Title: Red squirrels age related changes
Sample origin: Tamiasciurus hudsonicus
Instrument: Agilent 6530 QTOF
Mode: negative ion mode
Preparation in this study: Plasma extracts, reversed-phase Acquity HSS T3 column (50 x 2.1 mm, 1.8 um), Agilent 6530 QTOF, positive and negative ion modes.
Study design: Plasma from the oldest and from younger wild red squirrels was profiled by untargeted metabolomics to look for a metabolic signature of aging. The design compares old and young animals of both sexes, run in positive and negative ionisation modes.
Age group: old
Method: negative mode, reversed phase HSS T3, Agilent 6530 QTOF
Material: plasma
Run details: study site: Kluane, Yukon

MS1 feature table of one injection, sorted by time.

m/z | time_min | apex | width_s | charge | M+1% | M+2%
381.333 | 23.39 | 2.6e3 | 3 | - | - | -
481.330 | 23.39 | 2.5e3 | 36 | - | - | -
428.188 | 23.39 | 2.4e3 | 3 | - | - | -
459.329 | 23.39 | 2.0e3 | 2 | - | - | -
565.444 | 23.39 | 2.0e3 | 3 | - | - | -
527.411 | 23.39 | 1.9e3 | 2 | - | - | -
343.283 | 23.39 | 1.8e3 | 3 | - | - | -
132.937 | 23.39 | 1.6e3 | 4 | - | - | -
483.330 | 23.39 | 1.6e3 | 2 | - | - | -
255.233 | 23.40 | 8.0e3 | 3 | 1 | 20 | -
281.248 | 23.40 | 7.1e3 | 3 | 1 | 22 | -
279.232 | 23.40 | 5.6e3 | 3 | 1 | 18 | -
491.359 | 23.40 | 5.5e3 | 4 | 1 | 39 | 23
355.320 | 23.40 | 4.5e3 | 2 | - | - | -
507.313 | 23.40 | 4.3e3 | 3 | 1 | 41 | -
573.450 | 23.40 | 3.6e3 | 3 | 1 | 41 | -
529.425 | 23.40 | 3.3e3 | 2 | 1 | 42 | -
553.429 | 23.40 | 3.1e3 | 2 | - | - | -
391.289 | 23.40 | 2.8e3 | 5 | 1 | 35 | -
461.360 | 23.40 | 2.8e3 | 4 | 1 | 45 | -
734.504 | 23.40 | 2.5e3 | 4 | 1 | 52 | 54
593.476 | 23.40 | 2.4e3 | 3 | - | - | -
165.895 | 23.40 | 2.2e3 | 18 | - | - | -
449.315 | 23.40 | 2.0e3 | 4 | - | - | -
575.463 | 23.40 | 1.9e3 | 3 | - | - | -
168.030 | 23.40 | 1.9e3 | 3 | - | - | -
161.046 | 23.40 | 1.6e3 | 4 | - | - | -
694.484 | 23.40 | 1.6e3 | 4 | 1 | 63 | -
231.931 | 23.40 | 1.5e3 | 8 | - | - | -
744.529 | 23.40 | 1.5e3 | 4 | 1 | 68 | -
381.264 | 23.40 | 1.5e3 | 5 | - | - | -
129.936 | 23.40 | 4.9e3 | 14 | - | - | -
173.926 | 23.40 | 4.8e3 | 9 | - | - | -
840.539 | 23.40 | 1.4e3 | 5 | 1 | 62 | -
817.545 | 23.41 | 1.7e3 | 9 | - | - | -
850.538 | 23.41 | 1.7e3 | 8 | - | - | -
929.545 | 23.42 | 1.9e3 | 25 | 1 | 54 | -
578.455 | 23.43 | 1.6e3 | 3 | - | - | -
842.554 | 23.44 | 2.9e3 | 8 | 1 | 57 | -
335.295 | 23.44 | 2.9e3 | 4 | 1 | 32 | -
423.346 | 23.45 | 2.9e3 | 4 | 1 | 30 | -
954.545 | 23.45 | 2.2e3 | 36 | 1 | 41 | 24
910.556 | 23.45 | 1.6e3 | 7 | 1 | 61 | -
138.892 | 23.45 | 1.6e3 | 5 | - | - | -
445.208 | 23.45 | 1.4e3 | 3 | - | - | -
524.299 | 23.45 | 2.2e3 | 9 | - | - | -
863.559 | 23.45 | 2.0e3 | 27 | - | - | -
884.562 | 23.45 | 2.0e3 | 4 | - | - | -
888.578 | 23.45 | 1.9e3 | 15 | - | - | -
606.465 | 23.47 | 1.8e3 | 3 | - | - | -
700.445 | 23.47 | 1.8e3 | 3 | 1 | 55 | -
930.574 | 23.47 | 1.4e3 | 3 | - | - | -
583.376 | 23.48 | 4.4e3 | 3 | 1 | 35 | 41
593.409 | 23.48 | 4.2e3 | 3 | 1 | 33 | -
604.470 | 23.48 | 3.8e3 | 4 | - | - | -
614.498 | 23.48 | 2.1e3 | 4 | - | - | -
561.380 | 23.49 | 2.6e3 | 5 | 1 | 40 | -
134.864 | 23.49 | 2.5e3 | 4 | - | - | -
740.493 | 23.49 | 2.4e3 | 3 | - | - | -
515.351 | 23.49 | 1.4e3 | 4 | - | - | -
553.426 | 23.50 | 5.4e3 | 2 | 1 | 36 | 29
505.333 | 23.50 | 4.9e3 | 3 | 1 | 34 | -
529.425 | 23.50 | 3.7e3 | 3 | 1 | 41 | -
284.269 | 23.50 | 2.4e3 | 6 | - | - | -
323.294 | 23.50 | 2.3e3 | 6 | - | - | -
515.346 | 23.50 | 2.2e3 | 4 | - | - | -
428.187 | 23.50 | 2.1e3 | 10 | - | - | -
132.941 | 23.50 | 1.8e3 | 20 | - | - | -
412.192 | 23.50 | 1.5e3 | 9 | - | - | -
173.927 | 23.50 | 5.0e3 | 9 | - | - | -
495.307 | 23.50 | 2.3e3 | 2 | - | - | -
121.905 | 23.50 | 1.8e3 | 14 | - | - | -
716.488 | 23.51 | 5.6e3 | 3 | 1 | 38 | -
638.438 | 23.52 | 2.3e3 | 6 | 1 | 44 | -
164.924 | 23.52 | 1.7e3 | 14 | - | - | -
620.293 | 23.54 | 6.1e3 | 26 | 1 | 29 | -
627.404 | 23.55 | 4.6e3 | 3 | 1 | 44 | 41
637.432 | 23.55 | 3.9e3 | 3 | - | - | -
433.234 | 23.55 | 2.7e3 | 28 | - | - | -
102.952 | 23.55 | 2.3e3 | 8 | - | - | -
609.392 | 23.55 | 2.1e3 | 3 | 1 | 34 | 43
687.278 | 23.55 | 1.9e3 | 13 | - | - | -
361.310 | 23.55 | 1.5e3 | 5 | - | - | -
663.279 | 23.55 | 1.4e3 | 19 | 1 | 45 | -
620.417 | 23.55 | 1.4e3 | 4 | - | - | -
355.322 | 23.55 | 1.9e3 | 4 | - | - | -
138.894 | 23.55 | 1.6e3 | 9 | - | - | -
597.349 | 23.56 | 2.6e3 | 3 | - | - | -
393.170 | 23.56 | 1.5e3 | 24 | 1 | 25 | -
136.892 | 23.57 | 3.9e3 | 48 | - | - | -
207.923 | 23.57 | 2.1e3 | 43 | - | - | -
758.540 | 23.58 | 2.3e3 | 6 | 1 | 49 | -
914.585 | 23.59 | 2.2e3 | 4 | 1 | 52 | 36
761.540 | 23.59 | 1.5e3 | 4 | 1 | 60 | -
924.588 | 23.60 | 5.5e3 | 3 | 1 | 50 | 44
934.612 | 23.60 | 4.6e3 | 4 | 1 | 54 | 21
688.446 | 23.60 | 2.5e3 | 3 | 1 | 69 | 28
592.472 | 23.60 | 7.9e3 | 3 | 1 | 43 | 39
497.340 | 23.60 | 7.1e3 | 4 | 1 | 34 | 46
846.583 | 23.60 | 6.2e3 | 4 | 1 | 55 | 18
461.363 | 23.60 | 3.3e3 | 4 | - | - | -
602.501 | 23.60 | 3.0e3 | 3 | - | - | -
462.369 | 23.60 | 2.0e3 | 4 | - | - | -
836.551 | 23.60 | 1.8e3 | 5 | 1 | 55 | 53
864.536 | 23.60 | 1.6e3 | 5 | - | - | -
134.892 | 23.61 | 5.4e3 | 28 | - | - | -
732.562 | 23.61 | 5.3e3 | 3 | 1 | 38 | -
778.569 | 23.62 | 8.0e3 | 4 | 1 | 50 | -
555.441 | 23.62 | 2.1e3 | 11 | - | - | -
813.661 | 23.64 | 1.8e3 | 5 | 1 | 64 | 54
102.951 | 23.65 | 2.0e3 | 8 | - | - | -
440.223 | 23.65 | 6.0e3 | 4 | - | - | -
709.507 | 23.66 | 4.7e3 | 4 | 1 | 45 | 52
787.522 | 23.66 | 4.3e3 | 4 | 1 | 52 | 20
430.195 | 23.66 | 4.3e3 | 4 | - | - | -
411.221 | 23.66 | 3.7e3 | 4 | - | - | -
447.269 | 23.66 | 3.0e3 | 4 | - | - | -
347.272 | 23.66 | 2.8e3 | 4 | 1 | 25 | -
615.234 | 23.66 | 2.2e3 | 4 | 1 | 55 | -
722.518 | 23.66 | 1.7e3 | 5 | - | - | -
706.520 | 23.66 | 1.4e3 | 2 | - | - | -
379.282 | 23.67 | 9.3e3 | 3 | 1 | 20 | -
750.547 | 23.67 | 9.3e3 | 3 | 1 | 58 | -
459.227 | 23.67 | 7.5e3 | 4 | 1 | 31 | 42
449.197 | 23.67 | 4.5e3 | 4 | 1 | 27 | 65
498.230 | 23.67 | 3.6e3 | 4 | 1 | 49 | -
474.222 | 23.67 | 3.4e3 | 4 | 1 | 47 | 40
629.239 | 23.67 | 3.0e3 | 4 | 1 | 46 | 22
441.228 | 23.67 | 2.9e3 | 5 | - | - | -
357.300 | 23.67 | 2.6e3 | 4 | 1 | 24 | -
749.544 | 23.67 | 2.4e3 | 4 | - | - | -
369.255 | 23.67 | 2.1e3 | 2 | - | - | -
439.168 | 23.67 | 2.0e3 | 5 | - | - | -
412.222 | 23.67 | 2.0e3 | 3 | - | - | -
725.521 | 23.67 | 1.9e3 | 3 | 1 | 56 | 59
488.204 | 23.67 | 1.8e3 | 4 | - | - | -
855.513 | 23.67 | 1.8e3 | 4 | 1 | 52 | -
432.195 | 23.67 | 1.6e3 | 4 | - | - | -
489.213 | 23.68 | 1.5e3 | 23 | - | - | -
470.256 | 23.68 | 1.5e3 | 4 | - | - | -
455.353 | 23.69 | 4.9e3 | 3 | 1 | 38 | -
431.196 | 23.69 | 1.6e3 | 15 | - | - | -
564.403 | 23.70 | 2.2e3 | 3 | - | - | -
386.237 | 23.70 | 2.8e3 | 12 | 1 | 30 | -
597.299 | 23.70 | 1.6e3 | 5 | - | - | -
652.455 | 23.71 | 7.4e3 | 4 | 1 | 45 | 13
642.426 | 23.71 | 1.6e3 | 4 | 1 | 58 | -
844.570 | 23.73 | 4.0e3 | 8 | 1 | 58 | 30
848.523 | 23.73 | 2.7e3 | 3 | 1 | 62 | 35
756.533 | 23.73 | 1.5e3 | 6 | 1 | 50 | -
510.266 | 23.74 | 7.1e3 | 4 | 1 | 38 | 14
449.341 | 23.74 | 3.0e3 | 3 | - | - | -
405.298 | 23.74 | 1.9e3 | 3 | - | - | -
373.288 | 23.74 | 1.8e3 | 3 | - | - | -
466.239 | 23.74 | 1.6e3 | 5 | - | - | -
500.237 | 23.74 | 1.6e3 | 3 | - | - | -
487.304 | 23.74 | 1.5e3 | 22 | - | - | -
842.550 | 23.75 | 1.6e3 | 7 | - | - | -
764.532 | 23.75 | 1.0e4 | 3 | - | - | -
558.461 | 23.75 | 4.9e3 | 8 | - | - | -
718.504 | 23.75 | 4.2e3 | 3 | - | - | -
579.440 | 23.75 | 1.7e3 | 5 | - | - | -
735.521 | 23.76 | 8.6e3 | 4 | 1 | 45 | 43
726.553 | 23.76 | 5.7e3 | 4 | 1 | 50 | 15
840.540 | 23.76 | 3.9e3 | 5 | 1 | 48 | -
684.410 | 23.76 | 3.7e3 | 8 | 1 | 43 | -
803.513 | 23.76 | 2.4e3 | 4 | 1 | 55 | 53
859.522 | 23.76 | 1.6e3 | 7 | - | - | -
884.566 | 23.76 | 1.4e3 | 5 | - | - | -
813.537 | 23.77 | 9.0e3 | 4 | 1 | 50 | -
881.524 | 23.77 | 3.2e3 | 4 | 1 | 58 | -
949.511 | 23.77 | 1.7e3 | 5 | 1 | 45 | -
868.570 | 23.78 | 2.2e3 | 4 | 1 | 59 | -
870.582 | 23.78 | 1.7e3 | 14 | - | - | -
822.533 | 23.79 | 5.3e3 | 4 | 1 | 64 | -
906.616 | 23.79 | 3.0e3 | 3 | 1 | 61 | -
896.583 | 23.79 | 1.9e3 | 5 | 1 | 54 | 50
891.523 | 23.79 | 1.5e3 | 8 | - | - | -
616.516 | 23.80 | 8.0e3 | 4 | 1 | 40 | 9
818.552 | 23.80 | 4.2e3 | 4 | 1 | 66 | 27
570.510 | 23.80 | 3.1e3 | 4 | 1 | 42 | -
102.953 | 23.80 | 1.8e3 | 5 | - | - | -
891.528 | 23.80 | 1.6e3 | 13 | - | - | -
710.595 | 23.80 | 1.5e3 | 3 | - | - | -
757.543 | 23.80 | 1.5e3 | 5 | - | - | -
833.560 | 23.80 | 3.1e3 | 3 | 1 | 66 | -
755.547 | 23.80 | 2.8e3 | 4 | - | - | -
702.464 | 23.80 | 2.6e3 | 3 | - | - | -
621.437 | 23.81 | 8.6e3 | 4 | 1 | 41 | 12
775.559 | 23.81 | 3.0e3 | 4 | 1 | 42 | 19
760.559 | 23.82 | 9.3e3 | 3 | 1 | 44 | -
750.530 | 23.82 | 9.2e3 | 3 | 1 | 45 | -
611.408 | 23.82 | 7.1e3 | 3 | 1 | 39 | 40
714.551 | 23.82 | 2.3e3 | 4 | - | - | -
748.518 | 23.82 | 1.7e3 | 4 | 1 | 56 | -
753.531 | 23.82 | 1.5e3 | 7 | - | - | -
901.547 | 23.82 | 1.4e3 | 4 | - | - | -
325.310 | 23.83 | 5.2e3 | 3 | 1 | 24 | -
761.558 | 23.83 | 3.9e3 | 5 | - | - | -
192.928 | 23.83 | 2.6e3 | 31 | - | - | -
498.267 | 23.84 | 2.0e3 | 3 | 1 | 47 | -
721.550 | 23.84 | 1.7e3 | 3 | 1 | 45 | -
866.519 | 23.85 | 3.6e3 | 8 | 1 | 55 | -
788.504 | 23.85 | 3.5e3 | 8 | 1 | 48 | 41
801.540 | 23.86 | 9.7e3 | 6 | 1 | 49 | 16
723.522 | 23.86 | 8.8e3 | 4 | 1 | 47 | 43
869.527 | 23.86 | 3.8e3 | 4 | 1 | 54 | -
859.507 | 23.86 | 2.0e3 | 5 | - | - | -
934.506 | 23.86 | 1.7e3 | 8 | 1 | 51 | -
937.513 | 23.86 | 1.6e3 | 5 | - | - | -
801.537 | 23.87 | 9.5e3 | 5 | 1 | 51 | 16
763.560 | 23.87 | 4.6e3 | 4 | 1 | 50 | -
791.510 | 23.87 | 3.0e3 | 5 | - | - | -
164.925 | 23.87 | 1.8e3 | 28 | - | - | -
872.549 | 23.87 | 1.5e3 | 4 | 1 | 65 | -
536.282 | 23.89 | 1.4e3 | 3 | 1 | 43 | -
363.326 | 23.90 | 3.5e3 | 4 | 1 | 31 | -
159.947 | 23.90 | 2.1e3 | 12 | - | - | -
352.917 | 23.90 | 2.0e3 | 6 | - | - | -
428.188 | 23.90 | 1.8e3 | 21 | - | - | -
197.023 | 23.90 | 1.5e3 | 4 | - | - | -
606.487 | 23.90 | 8.2e3 | 3 | - | - | -
101.935 | 23.90 | 5.8e3 | 6 | - | - | -
119.908 | 23.90 | 5.5e3 | 14 | - | - | -
608.484 | 23.90 | 3.4e3 | 4 | - | - | -
607.483 | 23.90 | 2.9e3 | 4 | - | - | -
481.334 | 23.90 | 2.4e3 | 4 | 1 | 37 | 45
423.229 | 23.90 | 2.4e3 | 6 | - | - | -
121.904 | 23.90 | 2.3e3 | 8 | - | - | -
98.939 | 23.90 | 2.2e3 | 5 | - | - | -
118.926 | 23.90 | 1.9e3 | 5 | - | - | -
101.024 | 23.90 | 1.9e3 | 5 | - | - | -
115.920 | 23.90 | 1.5e3 | 4 | - | - | -
115.956 | 23.90 | 1.4e3 | 13 | - | - | -
616.516 | 23.91 | 4.8e3 | 3 | 1 | 36 | -
325.306 | 23.91 | 4.6e3 | 4 | - | - | -
160.841 | 23.91 | 3.7e3 | 4 | - | - | -
162.839 | 23.91 | 3.1e3 | 5 | - | - | -
110.976 | 23.91 | 2.9e3 | 5 | - | - | -
215.033 | 23.91 | 2.9e3 | 4 | - | - | -
669.487 | 23.91 | 2.8e3 | 3 | 1 | 59 | 37
165.895 | 23.91 | 2.7e3 | 14 | - | - | -
207.836 | 23.91 | 2.0e3 | 5 | - | - | -
562.461 | 23.91 | 1.9e3 | 3 | - | - | -
367.218 | 23.91 | 1.9e3 | 5 | - | - | -
449.365 | 23.91 | 1.7e3 | 3 | - | - | -
679.516 | 23.91 | 1.7e3 | 4 | - | - | -
201.889 | 23.91 | 1.4e3 | 6 | - | - | -
173.926 | 23.92 | 7.8e3 | 14 | - | - | -
163.898 | 23.92 | 7.4e3 | 13 | - | - | -
129.936 | 23.92 | 6.7e3 | 13 | - | - | -
248.961 | 23.92 | 4.6e3 | 50 | - | - | -
170.871 | 23.92 | 2.2e3 | 5 | - | - | -
863.558 | 23.92 | 2.1e3 | 9 | - | - | -
351.184 | 23.92 | 2.0e3 | 4 | - | - | -
180.972 | 23.92 | 2.0e3 | 47 | - | - | -
205.840 | 23.92 | 1.9e3 | 6 | - | - | -
172.868 | 23.92 | 1.5e3 | 4 | - | - | -
790.512 | 23.92 | 1.5e3 | 4 | - | - | -
128.949 | 23.93 | 2.8e3 | 5 | - | - | -
452.277 | 23.93 | 1.6e3 | 12 | - | - | -
351.249 | 23.93 | 1.5e3 | 7 | - | - | -
242.944 | 23.93 | 1.5e3 | 38 | - | - | -
574.462 | 23.94 | 4.6e3 | 3 | 1 | 45 | 56
668.583 | 23.94 | 3.6e3 | 4 | 1 | 41 | -
134.865 | 23.94 | 2.9e3 | 26 | - | - | -
179.056 | 23.94 | 1.9e3 | 12 | - | - | -
916.533 | 23.95 | 3.6e3 | 5 | 1 | 53 | 22
838.519 | 23.95 | 2.8e3 | 6 | 1 | 61 | 45
565.371 | 23.95 | 2.5e3 | 4 | 1 | 29 | 51
544.447 | 23.95 | 2.4e3 | 4 | 1 | 41 | 44
760.501 | 23.95 | 1.8e3 | 2 | 1 | 53 | -
842.518 | 23.95 | 7.9e3 | 4 | 1 | 53 | -
764.505 | 23.95 | 6.2e3 | 4 | 1 | 46 | 47
910.502 | 23.95 | 3.1e3 | 5 | 1 | 49 | -
132.868 | 23.95 | 3.0e3 | 66 | - | - | -
348.946 | 23.95 | 2.9e3 | 13 | - | - | -
203.972 | 23.95 | 2.8e3 | 11 | 1 | 22 | -
146.924 | 23.95 | 2.7e3 | 52 | - | - | -
554.481 | 23.95 | 2.1e3 | 3 | 1 | 46 | -
362.946 | 23.96 | 5.1e3 | 12 | 1 | 32 | 16
215.958 | 23.96 | 1.5e3 | 7 | - | - | -
174.956 | 23.97 | 4.6e3 | 58 | - | - | -
786.539 | 23.97 | 4.0e3 | 4 | 1 | 51 | -
882.504 | 24.00 | 4.1e3 | 6 | 1 | 53 | 55
348.950 | 24.00 | 2.5e3 | 4 | - | - | -
954.507 | 24.00 | 2.2e3 | 6 | 1 | 58 | 22
759.564 | 24.00 | 1.8e3 | 5 | - | - | -
950.491 | 24.00 | 2.3e3 | 6 | 1 | 49 | 47
376.926 | 24.00 | 1.7e3 | 12 | - | - | -
487.304 | 24.00 | 1.5e3 | 9 | - | - | -
960.519 | 24.01 | 5.7e3 | 6 | 1 | 54 | 17
590.492 | 24.01 | 1.7e3 | 4 | - | - | -
762.562 | 24.01 | 1.4e3 | 3 | - | - | -
218.954 | 24.02 | 3.2e3 | 16 | - | - | -
173.958 | 24.03 | 5.8e3 | 18 | - | - | -
231.931 | 24.03 | 3.6e3 | 20 | - | - | -
600.521 | 24.03 | 3.1e3 | 4 | 1 | 36 | -
661.439 | 24.03 | 2.3e3 | 15 | 1 | 55 | -
806.596 | 24.03 | 1.9e3 | 3 | - | - | -
383.354 | 24.04 | 2.6e3 | 3 | - | - | -
936.520 | 24.05 | 3.7e3 | 4 | 1 | 51 | -
858.515 | 24.05 | 3.4e3 | 4 | 1 | 54 | 44
930.507 | 24.05 | 1.6e3 | 3 | 1 | 61 | -
898.562 | 24.05 | 2.5e3 | 4 | 1 | 56 | -
712.493 | 24.07 | 2.3e3 | 4 | 1 | 50 | -
580.494 | 24.08 | 3.0e3 | 4 | 1 | 44 | -
694.482 | 24.08 | 1.6e3 | 4 | 1 | 57 | -
742.536 | 24.08 | 1.5e3 | 7 | - | - | -
836.545 | 24.10 | 1.7e3 | 6 | - | - | -
742.545 | 24.10 | 1.4e3 | 4 | - | - | -
610.505 | 24.10 | 4.9e3 | 4 | 1 | 43 | 12
834.520 | 24.10 | 2.5e3 | 7 | 1 | 43 | -
687.545 | 24.10 | 2.5e3 | 6 | 1 | 51 | -
507.274 | 24.11 | 4.3e3 | 19 | - | - | -
877.530 | 24.11 | 2.0e3 | 6 | 1 | 62 | -
653.584 | 24.12 | 7.6e3 | 4 | 1 | 44 | -
786.509 | 24.12 | 4.8e3 | 4 | 1 | 44 | -
681.532 | 24.12 | 3.9e3 | 7 | 1 | 53 | -
883.540 | 24.12 | 3.6e3 | 7 | 1 | 49 | -
805.528 | 24.13 | 3.6e3 | 6 | 1 | 58 | 54
643.556 | 24.13 | 3.1e3 | 4 | 1 | 45 | 45
942.546 | 24.13 | 1.9e3 | 4 | 1 | 60 | -
864.540 | 24.13 | 1.7e3 | 4 | 1 | 43 | 43
671.503 | 24.13 | 1.5e3 | 4 | - | - | -
746.577 | 24.14 | 2.6e3 | 3 | - | - | -
812.545 | 24.15 | 9.4e3 | 4 | 1 | 47 | -
710.595 | 24.15 | 3.3e3 | 4 | 1 | 55 | 24
362.946 | 24.15 | 2.0e3 | 4 | - | - | -
173.926 | 24.15 | 4.6e3 | 5 | - | - | -
129.936 | 24.15 | 3.8e3 | 4 | - | - | -
218.952 | 24.15 | 2.8e3 | 5 | - | - | -
986.535 | 24.15 | 2.3e3 | 3 | 1 | 53 | -
908.519 | 24.15 | 1.9e3 | 3 | 1 | 62 | 59
661.439 | 24.15 | 1.6e3 | 14 | 1 | 56 | -
293.180 | 24.15 | 1.5e3 | 18 | - | - | -
788.975 | 24.16 | 9.4e3 | 19 | 1 | 19 | -
750.535 | 24.16 | 7.2e3 | 3 | 1 | 41 | 15
586.503 | 24.16 | 2.1e3 | 4 | 1 | 45 | -
203.973 | 24.16 | 1.7e3 | 4 | - | - | -
778.518 | 24.17 | 2.2e3 | 2 | - | - | -
856.535 | 24.17 | 1.5e3 | 3 | - | - | -
512.282 | 24.18 | 6.3e3 | 5 | 1 | 41 | 11
598.506 | 24.18 | 4.3e3 | 4 | 1 | 42 | -
894.850 | 24.18 | 3.8e3 | 3 | 1 | 69 | 24
696.498 | 24.18 | 1.4e3 | 7 | 1 | 44 | -
568.496 | 24.20 | 4.2e3 | 4 | 1 | 35 | 10
862.823 | 24.20 | 2.2e3 | 3 | 1 | 70 | 19
892.835 | 24.20 | 1.8e3 | 3 | 1 | 64 | -
340.492 | 24.20 | 1.7e3 | 3 | - | - | -
785.685 | 24.20 | 1.5e3 | 4 | 1 | 75 | 37
781.586 | 24.20 | 8.5e3 | 3 | 1 | 50 | 50
701.641 | 24.20 | 4.4e3 | 3 | 1 | 50 | -
385.332 | 24.20 | 4.1e3 | 3 | 1 | 31 | -
375.304 | 24.20 | 3.3e3 | 3 | 1 | 27 | 37
439.250 | 24.20 | 1.8e3 | 3 | - | - | -
744.519 | 24.20 | 1.5e3 | 6 | 1 | 57 | -
487.261 | 24.21 | 4.9e3 | 5 | 1 | 31 | 46
790.522 | 24.22 | 1.0e4 | 5 | 1 | 48 | 43
468.256 | 24.22 | 8.3e3 | 6 | 1 | 43 | -
685.530 | 24.22 | 2.4e3 | 4 | 1 | 46 | -
982.749 | 24.22 | 2.1e3 | 6 | 1 | 68 | 28
721.501 | 24.23 | 2.2e3 | 4 | - | - | -
806.503 | 24.24 | 2.0e3 | 4 | - | - | -
487.396 | 24.25 | 2.0e3 | 6 | 1 | 36 | -
868.537 | 24.25 | 7.0e3 | 8 | 1 | 58 | -
144.923 | 24.26 | 5.2e3 | 11 | - | - | -
134.867 | 24.26 | 2.4e3 | 17 | - | - | -
841.559 | 24.26 | 1.9e3 | 4 | - | - | -
896.554 | 24.26 | 1.9e3 | 12 | - | - | -
842.550 | 24.26 | 1.6e3 | 5 | 1 | 52 | -
738.617 | 24.27 | 6.4e3 | 3 | - | - | -
326.188 | 24.27 | 2.8e3 | 11 | - | - | -
365.343 | 24.28 | 7.4e3 | 4 | 1 | 31 | -
834.525 | 24.28 | 2.4e3 | 9 | - | - | -
433.329 | 24.28 | 2.0e3 | 3 | 1 | 33 | -
494.269 | 24.28 | 1.7e3 | 4 | 1 | 50 | -
538.297 | 24.28 | 1.5e3 | 3 | 1 | 48 | -
163.897 | 24.28 | 1.4e3 | 5 | - | - | -
766.524 | 24.29 | 6.3e3 | 4 | 1 | 42 | 36
844.535 | 24.29 | 4.9e3 | 4 | 1 | 56 | -
838.562 | 24.29 | 3.9e3 | 4 | 1 | 51 | -
962.535 | 24.29 | 2.4e3 | 6 | 1 | 55 | 23
362.945 | 24.29 | 2.2e3 | 8 | 1 | 26 | -
900.574 | 24.29 | 2.0e3 | 6 | 1 | 72 | -
912.516 | 24.29 | 2.0e3 | 4 | 1 | 50 | -
884.522 | 24.29 | 1.9e3 | 6 | - | - | -
698.911 | 24.30 | 1.9e3 | 11 | - | - | -
814.561 | 24.31 | 9.6e3 | 5 | 1 | 51 | -
741.539 | 24.31 | 2.3e3 | 5 | - | - | -
722.666 | 24.31 | 1.7e3 | 15 | - | - | -
661.522 | 24.31 | 1.5e3 | 5 | 1 | 52 | -
652.588 | 24.32 | 1.8e3 | 4 | 1 | 55 | -
804.538 | 24.32 | 1.6e3 | 4 | - | - | -
745.596 | 24.33 | 1.8e3 | 4 | - | - | -
129.936 | 24.34 | 5.3e3 | 12 | - | - | -
840.534 | 24.35 | 9.6e3 | 4 | 1 | 54 | 55
918.548 | 24.35 | 8.0e3 | 4 | 1 | 53 | -
673.528 | 24.35 | 1.6e3 | 5 | 1 | 40 | -
173.926 | 24.35 | 6.3e3 | 12 | - | - | -
